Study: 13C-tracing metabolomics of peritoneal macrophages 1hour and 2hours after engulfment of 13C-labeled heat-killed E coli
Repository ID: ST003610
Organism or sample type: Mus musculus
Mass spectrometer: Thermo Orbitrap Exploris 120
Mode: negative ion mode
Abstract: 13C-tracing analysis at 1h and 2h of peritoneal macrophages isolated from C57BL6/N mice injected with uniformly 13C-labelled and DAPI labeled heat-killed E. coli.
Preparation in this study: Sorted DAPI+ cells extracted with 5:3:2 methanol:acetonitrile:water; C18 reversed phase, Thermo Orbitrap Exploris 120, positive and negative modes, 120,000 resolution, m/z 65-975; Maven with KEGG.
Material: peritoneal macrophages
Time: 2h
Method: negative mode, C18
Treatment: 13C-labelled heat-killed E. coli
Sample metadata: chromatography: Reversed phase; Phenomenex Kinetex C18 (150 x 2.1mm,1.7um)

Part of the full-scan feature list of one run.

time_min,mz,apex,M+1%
2.22,611.402,1.6e6,-
2.22,417.341,1.4e6,-
2.22,618.485,5.9e5,-
2.22,449.294,2.7e6,26
2.22,313.238,9.1e5,-
2.22,408.269,6.5e5,-
2.23,594.376,5.7e5,-
2.23,306.201,4.3e6,-
2.23,135.895,1.5e6,-
2.23,617.482,1.1e6,-
2.23,687.579,6.6e5,-
2.23,389.309,2.7e8,25
2.23,533.406,1.8e7,34
2.23,366.221,5.3e6,-
2.23,403.289,1.9e6,-
2.23,283.264,9.1e5,-
2.23,97.328,8.8e5,-
2.23,841.502,8.3e5,48
2.23,579.358,6.9e5,-
2.24,453.271,3.9e6,-
2.24,473.385,2.4e6,-
2.24,269.212,1.6e6,14
2.24,467.287,1.2e7,-
2.24,392.309,2.4e6,-
2.24,593.373,1.6e6,-
2.24,702.597,8.3e5,-
2.24,392.317,7.6e5,-
2.25,116.929,1.9e7,-
2.25,817.502,1.8e6,48
2.25,185.155,9.8e5,-
2.26,468.290,3.1e6,-
2.26,786.529,1.8e6,52
2.26,535.403,9.9e5,-
2.27,202.079,3.8e6,-
2.27,867.518,8.6e5,77
2.27,790.538,8.1e5,63
2.28,701.594,1.4e6,-
2.28,515.450,1.1e6,37
2.28,469.282,7.7e5,-
2.28,185.155,1.9e6,14
2.28,793.502,6.5e5,59
2.28,812.545,5.8e5,-
2.28,117.929,2.8e6,-
2.28,297.244,1.3e6,26
2.29,366.221,3.6e6,-
2.29,437.128,9.0e5,-
2.29,407.265,2.6e6,-
2.29,788.545,2.3e6,-
2.29,470.261,1.6e6,26
2.29,838.560,1.6e6,54
2.29,329.288,1.3e6,-
2.29,687.479,9.4e5,-
2.30,869.534,9.2e5,59
2.30,685.965,8.1e5,-
2.30,145.963,1.7e6,-
2.31,117.929,3.2e6,-
2.32,165.041,1.4e6,-
2.32,443.242,2.1e7,-
2.32,445.239,7.8e6,22
2.32,265.148,1.1e6,-
2.32,711.479,1.0e6,-
2.32,789.548,9.1e5,-
2.32,423.074,7.2e5,-
2.32,699.476,6.7e5,78
2.32,810.529,1.8e6,59
2.32,325.184,1.8e6,-
2.32,723.479,6.6e5,-
2.33,426.188,6.9e5,-
2.33,819.518,5.3e6,60
2.34,83.025,7.5e5,-
2.34,857.518,6.5e6,44
2.35,344.175,1.3e6,-
2.35,366.221,2.2e6,-
2.36,883.534,6.2e6,55
2.36,397.254,7.3e5,-
2.37,117.929,3.5e6,-
2.37,311.169,1.8e6,-
2.37,698.973,1.2e6,-
2.37,205.160,9.4e5,-
2.37,339.200,9.2e5,23
2.37,342.178,3.0e6,-
2.37,366.222,1.8e6,-
2.37,795.518,1.7e6,52
2.37,345.168,6.5e5,-
2.37,135.945,6.3e5,-
2.37,116.929,2.5e7,-
2.37,342.173,1.5e6,34
2.38,199.170,4.0e6,15
2.38,299.259,9.3e5,-
2.38,505.375,8.8e5,27
2.38,379.244,7.2e5,-
2.38,213.186,5.9e5,-
2.38,341.174,2.6e7,-
2.38,343.171,1.0e7,-
2.38,529.466,3.0e6,43
2.38,833.519,2.1e6,63
2.38,821.533,1.1e6,51
2.39,859.534,4.8e6,54
2.39,271.228,1.0e6,26
2.39,745.502,6.7e5,31
2.39,685.463,7.8e5,-
2.40,116.929,2.7e7,-
2.40,711.981,8.4e5,-
2.40,297.244,6.7e5,26
2.40,248.080,7.5e5,-
2.40,563.248,6.7e5,-
2.41,500.234,8.4e5,-
2.42,444.246,4.4e6,-
2.42,771.518,3.4e6,52
2.42,698.471,1.5e6,-
2.42,843.539,1.3e6,45
2.42,442.267,7.1e5,-
2.42,297.153,7.5e5,-
2.42,381.260,6.9e5,-
2.42,536.381,1.3e6,-
2.43,869.555,3.0e6,50
2.43,401.141,1.5e6,-
2.43,821.534,9.8e5,57
2.44,118.927,9.5e5,-
2.45,78.919,6.5e5,-
2.45,145.963,1.8e6,-
2.45,909.550,7.5e5,47
2.46,441.263,3.0e6,-
2.46,403.138,6.7e5,-
2.46,116.929,2.6e7,-
2.46,114.934,1.5e6,-
2.46,443.260,1.2e6,-
2.46,515.282,8.8e5,-
2.48,587.339,4.2e6,-
2.48,158.939,2.3e6,-
2.50,213.186,6.8e5,-
2.51,823.549,1.0e6,55
2.51,457.258,6.6e5,-
2.51,98.395,1.3e6,-
2.52,885.550,4.8e7,51
2.52,116.929,2.6e7,-
2.52,98.507,9.5e5,-
2.52,277.184,6.4e5,-
2.52,369.268,5.8e5,-
2.54,145.963,1.9e6,-
2.55,158.939,2.0e6,-
2.55,835.534,1.7e6,42
2.55,83.025,1.2e6,-
2.55,337.234,6.6e5,22
2.56,327.233,1.0e6,22
2.56,745.502,6.1e5,36
2.56,369.268,5.9e5,13
2.56,116.929,2.3e7,-
2.56,365.253,5.9e5,-
2.57,367.270,1.4e6,-
2.58,116.929,2.5e7,11
2.58,145.963,1.8e6,-
2.59,773.534,3.6e6,41
2.59,158.939,2.1e6,-
2.59,369.258,1.3e6,-
2.59,365.279,6.2e5,-
2.59,861.550,4.0e6,52
2.59,365.250,6.4e5,-
2.60,114.935,1.2e6,-
2.62,365.265,1.0e8,20
2.63,158.939,2.4e6,-
2.64,227.202,5.2e6,13
2.64,557.497,2.6e6,34
2.64,369.268,6.3e5,-
2.65,117.929,2.9e6,-
2.65,303.233,1.9e6,26
2.66,887.566,1.5e6,48
2.67,871.570,8.1e5,55
2.67,136.892,3.2e6,-
2.68,116.929,2.5e7,-
2.68,145.963,1.8e6,-
2.68,792.555,5.9e5,-
2.70,136.892,3.7e6,-
2.70,153.869,7.7e5,-
2.71,590.339,6.4e5,-
2.71,816.532,2.3e6,-
2.71,253.217,1.3e6,-
2.71,840.576,8.6e5,-
2.71,818.527,6.8e5,61
2.73,365.279,6.7e5,15
2.74,158.939,2.1e6,-
2.75,116.929,2.5e7,-
2.75,279.233,1.8e6,19
2.75,913.581,8.9e5,53
2.75,609.529,6.3e5,43
2.78,369.268,6.0e5,-
2.78,118.927,7.9e5,-
2.79,817.535,1.1e6,-
2.79,365.249,6.9e5,-
2.81,766.516,5.9e5,45
2.82,241.217,1.2e6,22
2.82,117.929,3.1e6,-
2.82,135.895,1.3e6,-
2.82,136.892,4.0e6,-
2.82,158.939,2.3e6,-
2.84,393.296,8.6e5,-
2.85,747.518,2.8e6,45
2.85,369.268,6.7e5,-
2.86,158.939,2.2e6,-
2.88,116.929,2.4e7,-
